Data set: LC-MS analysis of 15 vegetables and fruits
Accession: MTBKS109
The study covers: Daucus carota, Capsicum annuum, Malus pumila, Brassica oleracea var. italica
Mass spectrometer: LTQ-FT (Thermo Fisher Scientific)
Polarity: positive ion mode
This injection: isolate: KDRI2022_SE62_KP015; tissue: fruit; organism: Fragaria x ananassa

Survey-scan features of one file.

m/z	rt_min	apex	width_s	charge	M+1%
432.132	33.14	5.3e5	25	1	21
802.108	33.14	1.4e5	144	-	-
618.195	33.30	4.0e5	26	1	30
438.211	33.30	3.3e5	32	1	25
767.071	33.39	1.9e5	138	1	39
803.098	33.59	1.3e5	135	1	42
584.269	33.74	1.5e6	25	1	33
505.217	33.79	2.5e5	15	1	30
989.170	33.85	2.5e5	35	1	51
743.355	33.91	1.7e5	19	-	-
964.823	33.99	1.5e5	27	-	-
962.244	33.99	1.2e5	27	-	-
495.197	33.99	9.8e4	39	-	-
205.097	34.06	7.1e6	21	1	12
409.186	34.06	1.9e6	21	1	24
246.123	34.06	9.4e5	21	1	16
188.070	34.06	8.8e5	24	1	13
599.244	34.06	6.9e5	21	1	40
677.022	34.06	3.5e5	21	-	-
614.739	34.06	3.1e5	21	-	-
675.750	34.06	2.9e5	24	-	-
750.205	34.06	2.5e5	21	-	-
843.094	34.06	2.1e5	24	-	-
747.089	34.06	2.0e5	21	-	-
674.480	34.06	1.6e5	24	-	-
748.642	34.06	1.6e5	27	-	-
671.962	34.06	1.5e5	27	-	-
615.791	34.06	1.4e5	21	-	-
610.567	34.06	1.3e5	21	-	-
613.693	34.06	1.1e5	27	-	-
967.414	34.06	1.0e5	30	-	-
670.708	34.06	9.6e4	15	-	-
1124.110	34.06	8.9e4	28	-	-
593.196	34.13	2.0e5	15	-	-
505.145	34.20	9.9e4	32	-	-
499.228	34.25	5.1e5	19	1	25
618.195	34.38	3.5e5	24	1	29
312.165	34.38	1.3e5	21	-	-
783.238	34.38	1.2e5	17	-	-
595.167	34.38	1.2e5	24	1	30
